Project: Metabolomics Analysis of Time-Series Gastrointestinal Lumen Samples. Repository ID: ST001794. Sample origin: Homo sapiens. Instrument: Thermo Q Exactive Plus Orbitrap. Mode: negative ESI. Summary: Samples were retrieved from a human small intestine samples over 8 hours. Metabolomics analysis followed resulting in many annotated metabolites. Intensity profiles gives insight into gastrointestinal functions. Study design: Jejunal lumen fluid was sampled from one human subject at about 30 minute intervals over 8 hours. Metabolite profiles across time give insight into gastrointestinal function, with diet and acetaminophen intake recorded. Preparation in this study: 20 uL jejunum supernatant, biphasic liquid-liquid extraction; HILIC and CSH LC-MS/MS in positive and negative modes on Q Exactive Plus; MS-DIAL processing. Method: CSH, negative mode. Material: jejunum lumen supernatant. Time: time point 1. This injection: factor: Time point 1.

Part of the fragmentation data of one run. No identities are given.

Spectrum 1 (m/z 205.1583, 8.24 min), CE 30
strong (>30%): 205.1585
weak (<5%): 85.8953 162.8926 201.0759 203.1931

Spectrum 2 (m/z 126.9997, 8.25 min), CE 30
strong (>30%): 126.9034

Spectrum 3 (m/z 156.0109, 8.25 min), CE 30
strong (>30%): 92.0490 156.0110
weak (<5%): 78.9718 79.9795

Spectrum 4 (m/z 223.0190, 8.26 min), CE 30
strong (>30%): 141.0154

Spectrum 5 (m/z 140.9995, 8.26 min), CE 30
strong (>30%): 88.7568 122.4431 127.6430

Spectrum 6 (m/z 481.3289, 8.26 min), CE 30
strong (>30%): 121.0994 159.8808 201.7777 222.0826 391.2379

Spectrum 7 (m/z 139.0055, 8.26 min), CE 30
strong (>30%): 96.9584
medium (5-30%): 125.8780 135.9610 139.0057

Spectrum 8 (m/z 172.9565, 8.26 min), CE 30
strong (>30%): 154.9458
medium (5-30%): 172.9565

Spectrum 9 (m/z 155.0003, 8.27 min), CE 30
strong (>30%): 72.9914
medium (5-30%): 80.8633 85.2925 90.3592 91.2273

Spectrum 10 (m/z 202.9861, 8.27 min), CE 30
strong (>30%): 160.9753 174.9911 202.9863
medium (5-30%): 132.9806

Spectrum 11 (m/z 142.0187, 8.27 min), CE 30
strong (>30%): 70.0745 86.4614 121.3011

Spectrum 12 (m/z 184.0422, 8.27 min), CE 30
strong (>30%): 184.0421
medium (5-30%): 166.0314
weak (<5%): 73.0817 76.9685 94.9792 126.1687 182.0252

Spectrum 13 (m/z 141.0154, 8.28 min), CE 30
strong (>30%): 105.2152 128.6283

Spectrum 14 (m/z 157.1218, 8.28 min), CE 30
strong (>30%): 113.9246 157.1219
medium (5-30%): 75.0071 89.0227 93.0523 98.9376 114.9320

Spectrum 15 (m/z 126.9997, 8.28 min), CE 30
strong (>30%): 83.4524 96.6365 99.1099 116.6704 118.3774

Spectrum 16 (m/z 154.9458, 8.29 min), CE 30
strong (>30%): 154.9458
medium (5-30%): 72.9915
weak (<5%): 73.0277 85.2284 110.1781 121.1881

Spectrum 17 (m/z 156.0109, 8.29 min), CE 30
strong (>30%): 92.0490 156.0110
weak (<5%): 78.9718 79.9794

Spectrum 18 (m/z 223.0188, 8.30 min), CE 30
strong (>30%): 141.0154
medium (5-30%): 99.0046

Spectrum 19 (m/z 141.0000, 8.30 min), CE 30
strong (>30%): 72.0995 80.9483 92.3541 113.6176 114.3365 135.8874

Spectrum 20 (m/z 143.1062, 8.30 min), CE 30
strong (>30%): 143.1063
medium (5-30%): 88.1087 130.1004

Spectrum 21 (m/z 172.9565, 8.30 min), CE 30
strong (>30%): 154.9458
medium (5-30%): 172.9564

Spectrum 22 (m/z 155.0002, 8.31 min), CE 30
strong (>30%): 72.9914
medium (5-30%): 73.0280 86.7914 87.5479 92.7373 100.6389

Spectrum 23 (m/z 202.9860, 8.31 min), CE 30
strong (>30%): 160.9754 174.9909 202.9866
medium (5-30%): 132.9808

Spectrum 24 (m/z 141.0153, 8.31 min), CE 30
strong (>30%): 128.1421 130.3447

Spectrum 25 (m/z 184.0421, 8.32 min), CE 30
strong (>30%): 184.0421
medium (5-30%): 76.9684 166.0310
weak (<5%): 94.9791 115.8769 175.1976 182.0258

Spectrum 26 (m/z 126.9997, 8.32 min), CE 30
strong (>30%): 89.7272 100.7241

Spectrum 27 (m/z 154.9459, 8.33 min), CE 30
strong (>30%): 154.9458
medium (5-30%): 72.9915
weak (<5%): 73.0278 115.1559 124.9526 138.0227

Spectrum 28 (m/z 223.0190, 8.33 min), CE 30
strong (>30%): 141.0153

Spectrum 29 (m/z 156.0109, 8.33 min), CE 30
strong (>30%): 92.0490 156.0110
weak (<5%): 78.9718 79.9795

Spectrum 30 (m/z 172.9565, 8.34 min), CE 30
strong (>30%): 154.9458
medium (5-30%): 172.9564

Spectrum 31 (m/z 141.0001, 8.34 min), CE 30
strong (>30%): 76.5562 85.1473 89.0965 99.3681 104.1163 127.4327

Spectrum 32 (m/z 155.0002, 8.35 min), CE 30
strong (>30%): 72.9914
medium (5-30%): 147.8333

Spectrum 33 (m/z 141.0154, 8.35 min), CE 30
strong (>30%): 76.3732 115.5830 125.6240

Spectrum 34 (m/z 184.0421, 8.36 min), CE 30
strong (>30%): 184.0421
medium (5-30%): 76.9684 166.0311 182.0262
weak (<5%): 74.9535 94.9790

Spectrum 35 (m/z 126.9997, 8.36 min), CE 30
strong (>30%): 76.8263 86.5980

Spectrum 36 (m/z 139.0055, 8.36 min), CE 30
strong (>30%): 96.9586
medium (5-30%): 83.8651 95.1603 112.4502 139.0050

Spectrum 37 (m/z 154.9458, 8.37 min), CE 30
strong (>30%): 154.9458
medium (5-30%): 72.9916
weak (<5%): 82.6904 124.0852

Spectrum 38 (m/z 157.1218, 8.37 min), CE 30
strong (>30%): 113.9247 157.1220
medium (5-30%): 75.0072 89.0228 93.0524 98.9377 113.0958

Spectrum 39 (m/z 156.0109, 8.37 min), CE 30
strong (>30%): 92.0490 156.0109
weak (<5%): 78.9717 79.9794

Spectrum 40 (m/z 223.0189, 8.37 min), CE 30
strong (>30%): 141.0153
